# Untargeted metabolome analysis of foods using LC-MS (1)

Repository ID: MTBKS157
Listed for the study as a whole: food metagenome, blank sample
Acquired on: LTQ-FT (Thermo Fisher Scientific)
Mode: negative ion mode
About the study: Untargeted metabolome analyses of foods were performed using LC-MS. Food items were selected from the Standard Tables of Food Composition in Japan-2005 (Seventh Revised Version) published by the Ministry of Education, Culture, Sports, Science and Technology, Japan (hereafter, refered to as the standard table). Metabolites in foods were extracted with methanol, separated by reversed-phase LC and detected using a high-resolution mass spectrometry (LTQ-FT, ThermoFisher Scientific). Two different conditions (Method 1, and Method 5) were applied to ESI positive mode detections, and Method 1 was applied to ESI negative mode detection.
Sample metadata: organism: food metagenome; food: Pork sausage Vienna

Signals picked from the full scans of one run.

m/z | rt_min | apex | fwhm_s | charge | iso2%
722.236 | 19.87 | 7.7e3 | 19 | 1 | -
884.289 | 19.87 | 4.3e3 | 15 | - | -
358.076 | 19.87 | 3.7e3 | 12 | - | -
459.135 | 19.91 | 2.5e4 | 22 | 1 | -
547.153 | 19.91 | 3.5e3 | 20 | - | -
257.028 | 19.91 | 3.2e3 | 15 | - | -
690.547 | 19.91 | 2.8e3 | 25 | - | -
783.241 | 19.95 | 3.4e4 | 20 | 1 | 10
945.294 | 19.95 | 9.5e3 | 17 | 1 | -
643.170 | 19.95 | 5.0e3 | 20 | - | -
805.223 | 19.95 | 3.5e3 | 23 | - | -
1107.348 | 19.95 | 3.0e3 | 17 | - | -
517.094 | 19.95 | 2.8e3 | 17 | - | -
418.093 | 19.99 | 3.0e3 | 18 | - | -
679.146 | 19.99 | 3.0e3 | 15 | - | -
457.120 | 20.03 | 1.3e4 | 54 | - | -
865.239 | 20.03 | 3.4e3 | 132 | - | -
943.278 | 20.03 | 2.8e3 | 59 | 1 | -
702.194 | 20.08 | 9.1e3 | 159 | - | -
781.225 | 20.08 | 7.9e3 | 35 | - | -
619.172 | 20.12 | 1.4e4 | 37 | 1 | -
546.150 | 20.12 | 3.3e3 | 21 | - | -
541.136 | 20.16 | 1.6e4 | 155 | 1 | -
863.244 | 20.16 | 1.2e4 | 156 | 1 | -
497.102 | 20.16 | 5.2e3 | 18 | - | -
591.179 | 20.25 | 1.5e4 | 19 | 1 | -
689.156 | 20.25 | 3.6e3 | 37 | 1 | -
637.185 | 20.29 | 1.9e4 | 21 | 1 | -
627.156 | 20.29 | 1.6e4 | 19 | 1 | 28
601.139 | 20.29 | 1.4e4 | 154 | 1 | 5
681.211 | 20.29 | 3.1e3 | 19 | 1 | -
599.094 | 20.29 | 2.7e3 | 78 | - | -
1043.308 | 20.34 | 3.6e3 | 138 | 1 | -
1187.351 | 20.34 | 3.1e3 | 106 | - | -
383.119 | 20.34 | 2.7e3 | 104 | - | -
769.178 | 20.38 | 3.6e3 | 70 | 1 | -
650.215 | 20.38 | 3.5e3 | 132 | - | -
661.181 | 20.38 | 3.5e3 | 57 | - | -
1026.301 | 20.38 | 3.1e3 | 83 | - | -
925.245 | 20.38 | 2.7e3 | 139 | 1 | -
439.086 | 20.43 | 1.2e4 | 163 | - | -
1197.380 | 20.43 | 4.5e3 | 151 | - | -
597.097 | 20.43 | 3.7e3 | 83 | - | -
703.188 | 20.47 | 1.1e4 | 144 | - | -
607.126 | 20.47 | 6.2e3 | 71 | - | -
1036.329 | 20.47 | 4.4e3 | 159 | - | -
445.073 | 20.47 | 3.8e3 | 68 | - | -
455.102 | 20.47 | 3.5e3 | 32 | 1 | -
431.141 | 20.52 | 1.8e4 | 184 | 1 | -
874.276 | 20.52 | 7.2e3 | 169 | 1 | -
388.118 | 20.52 | 3.2e3 | 155 | - | -
753.232 | 20.52 | 2.9e3 | 22 | - | -
881.255 | 20.56 | 4.7e3 | 135 | - | -
499.128 | 20.56 | 3.1e3 | 49 | - | -
1035.326 | 20.61 | 1.2e4 | 165 | - | -
617.155 | 20.61 | 8.2e3 | 65 | - | -
779.207 | 20.61 | 5.6e3 | 62 | 1 | -
593.193 | 20.66 | 2.1e4 | 169 | 1 | -
387.114 | 20.66 | 2.0e4 | 201 | - | -
665.214 | 20.66 | 1.6e4 | 179 | 1 | 8
550.171 | 20.66 | 1.3e4 | 178 | - | -
755.246 | 20.66 | 1.1e4 | 146 | 1 | -
1198.383 | 20.66 | 2.7e3 | 137 | - | -
341.109 | 20.70 | 2.4e4 | 200 | 1 | -
873.272 | 20.70 | 1.9e4 | 184 | - | -
827.267 | 20.70 | 7.0e3 | 182 | 1 | -
503.162 | 20.75 | 1.9e4 | 199 | 1 | -
719.201 | 20.75 | 5.1e3 | 155 | - | -
455.102 | 20.75 | 3.5e3 | 36 | - | -
399.200 | 20.79 | 5.9e3 | 25 | 1 | -
712.223 | 20.84 | 1.5e4 | 180 | 1 | -
989.321 | 20.84 | 2.9e3 | 157 | 1 | -
687.160 | 21.12 | 2.7e3 | 28 | - | -
619.172 | 21.21 | 2.9e4 | 25 | 1 | 3
457.120 | 21.21 | 2.2e4 | 28 | 1 | 3
781.225 | 21.21 | 1.5e4 | 28 | 1 | 10
943.278 | 21.21 | 5.0e3 | 25 | 1 | -
497.102 | 21.69 | 5.0e3 | 23 | - | -
406.129 | 22.27 | 2.9e3 | 26 | - | -
267.074 | 22.61 | 5.4e3 | 35 | 1 | -
465.103 | 22.66 | 2.8e3 | 77 | 1 | 35
429.126 | 22.71 | 1.1e4 | 74 | 1 | -
547.153 | 22.71 | 2.7e3 | 27 | 1 | -
475.132 | 22.86 | 2.8e3 | 71 | - | -
308.162 | 22.91 | 3.6e3 | 71 | 1 | -
283.068 | 22.91 | 3.1e3 | 12 | - | -
267.074 | 22.96 | 8.3e3 | 64 | - | -
406.129 | 23.01 | 4.1e3 | 21 | 1 | -
275.115 | 23.25 | 2.9e3 | 112 | 1 | -
422.124 | 23.36 | 4.8e3 | 9 | 1 | -
422.124 | 23.46 | 8.1e3 | 12 | 1 | -
434.168 | 23.67 | 2.8e3 | 19 | 1 | -
721.269 | 23.82 | 2.8e3 | 19 | 1 | -
749.247 | 24.08 | 1.0e4 | 16 | 1 | 6
261.055 | 24.08 | 9.6e3 | 22 | 1 | -
267.074 | 24.08 | 4.3e3 | 26 | 1 | -
1179.369 | 24.19 | 3.6e3 | 19 | 1 | 15
422.124 | 24.35 | 8.4e3 | 19 | 1 | -
650.230 | 24.57 | 2.6e3 | 33 | 1 | -
323.135 | 24.84 | 5.4e3 | 19 | 1 | -
295.094 | 24.84 | 3.5e3 | 19 | 1 | -
365.135 | 25.16 | 5.1e3 | 23 | 1 | -
488.177 | 25.16 | 3.6e3 | 33 | 1 | -
392.113 | 25.38 | 4.1e3 | 23 | 1 | -
554.166 | 25.72 | 1.3e4 | 17 | 1 | 4
662.157 | 25.83 | 2.8e3 | 17 | 1 | -
462.236 | 26.33 | 8.2e3 | 64 | - | -
857.448 | 26.38 | 5.8e3 | 18 | 1 | -
218.103 | 26.53 | 1.4e4 | 34 | 1 | -
429.075 | 26.53 | 3.9e3 | 24 | 1 | 20
437.214 | 26.53 | 3.3e3 | 24 | 1 | -
584.184 | 26.84 | 5.7e3 | 23 | 1 | -
275.115 | 26.95 | 1.9e4 | 13 | - | -
293.114 | 26.95 | 4.1e3 | 32 | 1 | -
551.237 | 27.16 | 5.6e3 | 23 | 1 | -
357.089 | 27.16 | 3.3e3 | 26 | - | -
1213.165 | 27.27 | 3.3e3 | 17 | 2 | -
218.103 | 27.78 | 9.0e3 | 13 | - | -
416.113 | 27.89 | 3.4e3 | 22 | 1 | -
218.103 | 28.10 | 2.5e4 | 24 | 1 | -
437.214 | 28.10 | 6.5e3 | 18 | 1 | -
382.100 | 28.25 | 1.3e4 | 19 | 1 | -
1213.680 | 28.58 | 2.6e3 | 14 | - | -
1135.617 | 28.75 | 3.6e3 | 14 | - | -
364.097 | 28.87 | 3.7e3 | 21 | 1 | -
907.370 | 29.32 | 8.3e3 | 13 | 1 | -
395.192 | 29.48 | 4.0e3 | 26 | 1 | -
245.114 | 29.81 | 3.5e3 | 16 | - | -
259.130 | 29.91 | 6.3e3 | 22 | 1 | -
289.086 | 30.02 | 5.8e3 | 25 | 1 | -
909.496 | 30.12 | 1.3e4 | 29 | 1 | 13
945.471 | 30.12 | 8.5e3 | 26 | 1 | 31
999.527 | 30.12 | 5.7e3 | 26 | 1 | 16
728.358 | 30.18 | 2.8e3 | 16 | 1 | -
616.310 | 30.23 | 5.2e3 | 39 | 1 | -
276.145 | 30.39 | 5.7e3 | 13 | - | -
289.131 | 30.50 | 3.9e3 | 23 | 1 | -
276.145 | 30.61 | 8.0e3 | 16 | 1 | -
320.171 | 30.61 | 2.9e3 | 26 | - | -
736.245 | 30.93 | 1.3e4 | 76 | 1 | 6
585.289 | 30.93 | 5.2e3 | 16 | 1 | -
858.432 | 30.98 | 3.4e3 | 15 | 1 | -
470.262 | 31.03 | 4.8e3 | 15 | 1 | -
461.166 | 31.08 | 2.0e4 | 15 | 1 | -
289.086 | 31.08 | 1.2e4 | 21 | 1 | 7
306.076 | 31.23 | 3.2e3 | 18 | - | -
476.098 | 31.23 | 3.1e3 | 15 | - | -
932.449 | 31.33 | 2.7e3 | 15 | 1 | -
227.140 | 31.38 | 3.3e3 | 15 | - | -
849.364 | 31.43 | 2.7e3 | 15 | 1 | -
747.268 | 31.48 | 9.3e3 | 16 | 1 | -
1027.003 | 31.59 | 4.6e3 | 10 | 2 | -
1340.746 | 31.64 | 4.7e3 | 13 | 1 | -
658.341 | 31.90 | 3.0e3 | 12 | - | -
922.428 | 32.15 | 5.4e3 | 12 | 1 | -
1348.704 | 32.30 | 7.8e3 | 25 | 1 | 28
388.172 | 32.30 | 3.7e3 | 18 | - | -
971.500 | 32.41 | 2.7e3 | 12 | 2 | -
1082.036 | 32.67 | 5.8e3 | 37 | 2 | -
1070.988 | 32.77 | 2.7e3 | 12 | 2 | -
1148.480 | 32.81 | 2.6e3 | 12 | - | -
289.086 | 32.91 | 3.9e3 | 27 | 1 | -
472.278 | 32.91 | 3.0e3 | 15 | - | -
542.283 | 33.02 | 2.9e3 | 24 | - | -
1055.542 | 33.12 | 4.6e3 | 11 | 1 | -
229.156 | 33.16 | 7.1e3 | 11 | 1 | -
508.205 | 33.21 | 2.9e3 | 17 | - | -
261.088 | 33.21 | 2.7e3 | 16 | - | -
259.130 | 33.21 | 2.7e3 | 20 | - | -
279.099 | 33.25 | 5.6e3 | 16 | 1 | -
203.082 | 33.25 | 4.7e3 | 11 | 1 | -
629.279 | 33.25 | 3.4e3 | 11 | - | -
229.156 | 33.30 | 9.6e3 | 11 | 1 | -
293.114 | 33.30 | 8.4e3 | 16 | 1 | -
407.172 | 33.30 | 5.7e3 | 16 | 1 | -
665.181 | 33.30 | 5.3e3 | 19 | 1 | -
317.125 | 33.30 | 3.8e3 | 17 | - | -
620.257 | 33.30 | 3.7e3 | 34 | 1 | -
451.139 | 33.30 | 3.0e3 | 14 | - | -
445.171 | 33.30 | 2.7e3 | 22 | - | -
203.082 | 33.34 | 5.4e3 | 17 | 1 | -
519.215 | 33.34 | 3.9e3 | 1185 | - | -
497.068 | 33.34 | 2.9e3 | 19 | - | -
507.097 | 33.34 | 2.8e3 | 19 | - | -
901.391 | 33.39 | 3.9e3 | 11 | 2 | -
736.351 | 33.39 | 3.7e3 | 40 | 1 | -
753.393 | 33.58 | 1.8e4 | 29 | 1 | 9
289.086 | 33.58 | 7.7e3 | 20 | 1 | -
542.283 | 33.58 | 6.3e3 | 18 | 1 | -
1085.491 | 33.58 | 3.7e3 | 12 | 1 | -
901.391 | 33.68 | 6.4e3 | 15 | 2 | -
684.357 | 33.68 | 2.8e3 | 15 | - | -
1004.528 | 33.73 | 5.0e3 | 12 | 1 | -
1050.982 | 33.73 | 3.8e3 | 15 | 2 | -
701.383 | 33.78 | 3.1e3 | 12 | - | -
443.192 | 33.83 | 4.7e3 | 18 | 1 | -
620.257 | 33.88 | 6.7e3 | 18 | 1 | -
445.171 | 33.93 | 7.2e3 | 14 | 1 | -
591.314 | 33.93 | 6.3e3 | 14 | 1 | -
822.399 | 34.03 | 5.5e3 | 15 | 1 | -
790.310 | 34.03 | 4.6e3 | 21 | 1 | -
836.342 | 34.23 | 5.2e3 | 21 | 1 | -
818.896 | 34.33 | 8.0e3 | 25 | 2 | -
1074.039 | 34.38 | 5.5e3 | 12 | 2 | -
990.457 | 34.38 | 3.8e3 | 15 | - | -
433.135 | 34.38 | 3.2e3 | 22 | 1 | -
1076.539 | 34.38 | 3.0e3 | 12 | 2 | -
455.167 | 34.43 | 3.1e3 | 21 | - | -
790.310 | 34.54 | 7.4e3 | 15 | 1 | -
903.458 | 34.54 | 3.3e3 | 15 | 2 | -
836.342 | 34.63 | 1.2e4 | 12 | 1 | -
328.151 | 34.63 | 2.8e3 | 21 | - | -
413.204 | 34.68 | 3.0e3 | 30 | 1 | -
1089.571 | 34.88 | 2.7e4 | 15 | 2 | -
607.310 | 34.88 | 6.2e3 | 41 | 1 | -
681.273 | 34.88 | 4.4e3 | 18 | - | -
231.992 | 34.88 | 3.5e3 | 21 | - | -
516.231 | 34.93 | 3.0e3 | 18 | 1 | -
433.135 | 34.98 | 1.5e4 | 18 | 1 | -
455.097 | 34.98 | 1.0e4 | 24 | 1 | -
455.167 | 34.98 | 5.3e3 | 18 | 1 | -
769.888 | 34.98 | 4.1e3 | 12 | 2 | -
927.414 | 35.08 | 2.0e4 | 17 | 1 | 9
463.146 | 35.08 | 3.3e3 | 17 | 1 | -
696.320 | 35.08 | 2.6e3 | 12 | - | -
825.341 | 35.12 | 3.3e3 | 12 | 2 | -
293.114 | 35.27 | 9.2e3 | 17 | 1 | -
681.273 | 35.27 | 7.7e3 | 17 | 1 | -
341.109 | 35.36 | 5.7e3 | 11 | - | -
387.114 | 35.36 | 4.2e3 | 11 | - | -
921.469 | 35.36 | 2.8e3 | 14 | 1 | -
377.085 | 35.36 | 2.7e3 | 11 | - | -
549.167 | 35.36 | 2.7e3 | 11 | - | -
1056.458 | 35.41 | 4.3e3 | 23 | 1 | -
455.097 | 35.46 | 2.6e4 | 17 | 1 | -
943.455 | 35.51 | 4.1e3 | 15 | 1 | -
801.391 | 35.51 | 3.3e3 | 15 | 2 | -
784.364 | 35.75 | 3.7e3 | 14 | 2 | -
307.059 | 35.79 | 3.7e3 | 17 | - | -
395.947 | 35.79 | 3.5e3 | 15 | - | -
917.959 | 35.84 | 3.2e3 | 12 | 2 | -
944.003 | 35.84 | 2.8e3 | 15 | 2 | -
1039.074 | 35.89 | 4.9e3 | 12 | 2 | -
1087.595 | 35.94 | 1.3e4 | 12 | 2 | -
301.093 | 35.94 | 1.3e4 | 18 | 1 | -
1080.529 | 35.94 | 3.2e3 | 15 | 1 | -
447.114 | 36.04 | 4.4e3 | 18 | - | -
744.870 | 36.04 | 3.1e3 | 18 | 2 | -
795.394 | 36.19 | 3.0e3 | 15 | 2 | -
694.268 | 36.24 | 4.1e3 | 15 | - | -
1107.071 | 36.24 | 2.8e3 | 15 | - | -
263.140 | 36.35 | 5.0e3 | 12 | 1 | -
447.114 | 36.54 | 5.4e3 | 17 | - | -
870.944 | 36.59 | 2.9e3 | 20 | 2 | -
609.253 | 36.68 | 7.5e3 | 17 | 1 | -
341.109 | 36.68 | 7.1e3 | 11 | - | -
967.511 | 36.68 | 5.5e3 | 23 | 1 | -
387.114 | 36.68 | 3.9e3 | 11 | - | -
549.167 | 36.68 | 3.5e3 | 11 | - | -
377.085 | 36.68 | 2.8e3 | 11 | - | -
318.109 | 36.73 | 1.2e4 | 20 | 1 | -
300.099 | 36.73 | 4.3e3 | 20 | - | -
1263.628 | 36.73 | 3.5e3 | 11 | 1 | -
872.899 | 36.73 | 3.3e3 | 11 | 2 | -
1010.493 | 36.73 | 3.2e3 | 11 | - | -
1038.042 | 36.73 | 3.2e3 | 14 | 2 | -
673.404 | 36.82 | 1.1e4 | 14 | 1 | -
1038.584 | 36.82 | 7.6e3 | 17 | 1 | 16
243.171 | 36.82 | 4.4e3 | 11 | - | -
786.426 | 36.82 | 2.7e3 | 9 | - | -
903.395 | 36.92 | 9.1e3 | 15 | 1 | 8
1180.081 | 36.92 | 5.1e3 | 12 | 2 | -
593.151 | 37.02 | 2.1e4 | 15 | 1 | 4
609.253 | 37.07 | 1.1e4 | 18 | 1 | -
491.130 | 37.07 | 3.6e3 | 18 | 1 | -
798.389 | 37.07 | 2.7e3 | 12 | 2 | -
871.933 | 37.11 | 1.0e4 | 12 | 2 | -
813.370 | 37.11 | 7.5e3 | 18 | 1 | -
810.472 | 37.17 | 2.9e3 | 15 | - | -
1036.537 | 37.22 | 2.8e3 | 12 | 2 | -
566.210 | 37.32 | 2.6e3 | 12 | - | -
751.898 | 37.47 | 9.1e3 | 12 | 2 | -
839.918 | 37.47 | 4.0e3 | 12 | 2 | -
1042.540 | 37.52 | 4.8e3 | 13 | 2 | -
696.429 | 37.62 | 6.4e3 | 16 | 1 | -
1019.511 | 37.68 | 3.1e3 | 12 | 2 | -
1051.545 | 37.73 | 2.3e4 | 13 | 2 | -
816.387 | 37.73 | 8.2e3 | 16 | 2 | -
1270.664 | 37.73 | 5.0e3 | 13 | 2 | -
956.952 | 37.73 | 4.7e3 | 25 | 2 | -
1062.522 | 37.78 | 8.8e3 | 19 | 1 | -
662.279 | 37.78 | 3.3e3 | 25 | 2 | -
700.403 | 37.78 | 3.2e3 | 16 | 1 | -
1150.073 | 37.83 | 8.5e3 | 16 | 2 | -
986.463 | 37.83 | 6.5e3 | 13 | 2 | -
363.120 | 37.83 | 3.3e3 | 19 | - | -
617.297 | 37.94 | 3.5e3 | 15 | - | -
825.399 | 37.94 | 2.9e3 | 21 | - | -
914.460 | 37.99 | 2.8e3 | 12 | 1 | -
944.446 | 37.99 | 2.8e3 | 9 | 2 | -
1056.553 | 38.04 | 5.9e3 | 18 | 1 | -
661.287 | 38.04 | 3.6e3 | 18 | - | -
707.826 | 38.04 | 3.5e3 | 18 | 2 | -
1010.546 | 38.04 | 3.4e3 | 18 | 1 | -
1032.024 | 38.09 | 5.8e3 | 15 | 2 | -
1023.548 | 38.19 | 6.6e3 | 12 | 2 | -
1093.081 | 38.19 | 3.9e3 | 12 | 2 | -
411.107 | 38.19 | 2.8e3 | 12 | - | -
375.131 | 38.23 | 1.3e4 | 18 | 1 | -
866.910 | 38.23 | 1.2e4 | 12 | 2 | -
255.089 | 38.23 | 8.8e3 | 18 | 1 | -
421.136 | 38.23 | 6.9e3 | 18 | 1 | -
660.320 | 38.28 | 3.9e3 | 15 | 1 | -
696.357 | 38.28 | 3.0e3 | 18 | 1 | -
1104.950 | 38.33 | 5.4e3 | 15 | 2 | -
1011.572 | 38.38 | 2.7e3 | 12 | 1 | -
928.427 | 38.43 | 4.4e3 | 24 | 1 | -
301.093 | 38.48 | 4.7e3 | 15 | 1 | -
1360.597 | 38.48 | 3.8e3 | 12 | 2 | -
495.209 | 38.53 | 4.8e3 | 15 | 1 | -
857.489 | 38.53 | 3.5e3 | 15 | 1 | -
508.314 | 38.58 | 4.6e3 | 20 | 1 | -
783.461 | 38.58 | 3.1e3 | 12 | - | -
1014.454 | 38.63 | 9.5e3 | 77 | 1 | -
945.466 | 38.63 | 3.8e3 | 23 | 2 | -
698.372 | 38.73 | 2.9e3 | 15 | - | -
1059.494 | 38.83 | 3.9e3 | 12 | 2 | -
719.875 | 38.92 | 3.0e3 | 9 | 2 | -
749.909 | 38.97 | 3.7e3 | 15 | 2 | -
584.294 | 39.02 | 4.3e3 | 15 | - | -
868.478 | 39.07 | 9.1e3 | 18 | 1 | -
995.001 | 39.12 | 7.9e3 | 18 | 2 | -
1098.605 | 39.12 | 3.3e3 | 12 | - | -
1272.601 | 39.17 | 3.4e3 | 15 | 2 | -
563.141 | 39.17 | 2.7e3 | 18 | 1 | -
933.369 | 39.22 | 1.7e4 | 15 | 1 | 9
546.278 | 39.37 | 4.7e3 | 15 | 1 | -
864.374 | 39.37 | 3.0e3 | 24 | 1 | -
925.014 | 39.42 | 3.2e3 | 15 | 2 | -
871.933 | 39.42 | 2.9e3 | 12 | 2 | -
625.141 | 39.52 | 1.5e4 | 16 | 1 | -
933.968 | 39.52 | 3.1e3 | 12 | 2 | -
994.041 | 39.57 | 1.1e4 | 18 | 2 | -
1017.043 | 39.57 | 1.1e4 | 18 | 2 | -
1040.045 | 39.57 | 1.0e4 | 18 | 2 | -
1012.029 | 39.57 | 3.5e3 | 13 | 1 | -
593.151 | 39.67 | 3.3e4 | 18 | 1 | 6
629.128 | 39.67 | 5.0e3 | 18 | 1 | 35
639.156 | 39.67 | 4.9e3 | 18 | 1 | -
843.423 | 39.67 | 3.6e3 | 12 | 2 | -
885.330 | 39.67 | 2.9e3 | 17 | 1 | -
447.151 | 39.72 | 4.2e3 | 17 | - | -
933.433 | 39.76 | 3.9e3 | 14 | 1 | -
277.156 | 39.76 | 2.6e3 | 17 | - | -
677.349 | 39.81 | 5.1e3 | 11 | 2 | -
702.313 | 39.81 | 3.1e3 | 14 | 1 | -
650.261 | 39.86 | 7.1e3 | 14 | 1 | -
1032.540 | 39.86 | 4.1e3 | 12 | 2 | -
646.320 | 39.91 | 5.8e3 | 15 | 1 | -
1078.511 | 40.06 | 7.1e3 | 18 | 3 | -
589.226 | 40.06 | 5.7e3 | 18 | 1 | -
1076.564 | 40.11 | 7.2e3 | 27 | 1 | 19
710.265 | 40.16 | 3.1e3 | 27 | - | -
1457.044 | 40.21 | 6.4e3 | 12 | 3 | -
1012.527 | 40.21 | 4.7e3 | 15 | 2 | -
562.076 | 40.21 | 3.6e3 | 1161 | - | -
516.978 | 40.21 | 3.4e3 | 1188 | - | -
481.137 | 40.21 | 2.7e3 | 1158 | - | -
681.754 | 40.21 | 2.7e3 | 27 | - | -
1198.148 | 40.26 | 9.6e3 | 12 | 2 | -
315.108 | 40.26 | 6.4e3 | 18 | 1 | -
875.006 | 40.31 | 3.7e3 | 15 | 2 | -
742.322 | 40.31 | 3.2e3 | 12 | 2 | -
772.372 | 40.36 | 3.4e3 | 15 | - | -
878.847 | 40.36 | 2.6e3 | 12 | 2 | -
720.320 | 40.46 | 8.8e3 | 18 | 1 | -
972.490 | 40.51 | 3.6e3 | 12 | 2 | -
476.207 | 40.51 | 2.7e3 | 17 | - | -
241.119 | 40.60 | 3.9e3 | 26 | - | -
387.114 | 40.60 | 3.4e3 | 12 | - | -
829.360 | 40.60 | 2.6e3 | 12 | - | -
844.442 | 40.65 | 4.1e3 | 18 | 1 | -
981.013 | 40.65 | 4.1e3 | 12 | 2 | -
1241.665 | 40.70 | 6.7e3 | 15 | 2 | -
1270.176 | 40.70 | 5.9e3 | 12 | 2 | -
1322.635 | 40.70 | 3.1e3 | 9 | 2 | -
277.156 | 40.75 | 3.5e3 | 15 | - | -
377.086 | 40.80 | 6.4e3 | 15 | - | -
1061.488 | 40.80 | 3.8e3 | 12 | - | -
341.109 | 40.85 | 1.4e4 | 15 | 1 | -
285.098 | 40.85 | 9.4e3 | 18 | 1 | -
387.114 | 40.85 | 8.8e3 | 15 | - | -
549.167 | 40.85 | 7.4e3 | 15 | - | -
503.162 | 40.85 | 3.5e3 | 21 | - | -
583.167 | 40.85 | 2.7e3 | 21 | - | -
539.138 | 40.85 | 2.6e3 | 21 | - | -
684.357 | 40.90 | 6.8e3 | 14 | 1 | -
1016.446 | 40.90 | 3.5e3 | 15 | 2 | -
1138.096 | 40.90 | 2.7e3 | 12 | 2 | -
1133.104 | 40.95 | 6.3e3 | 15 | 2 | -
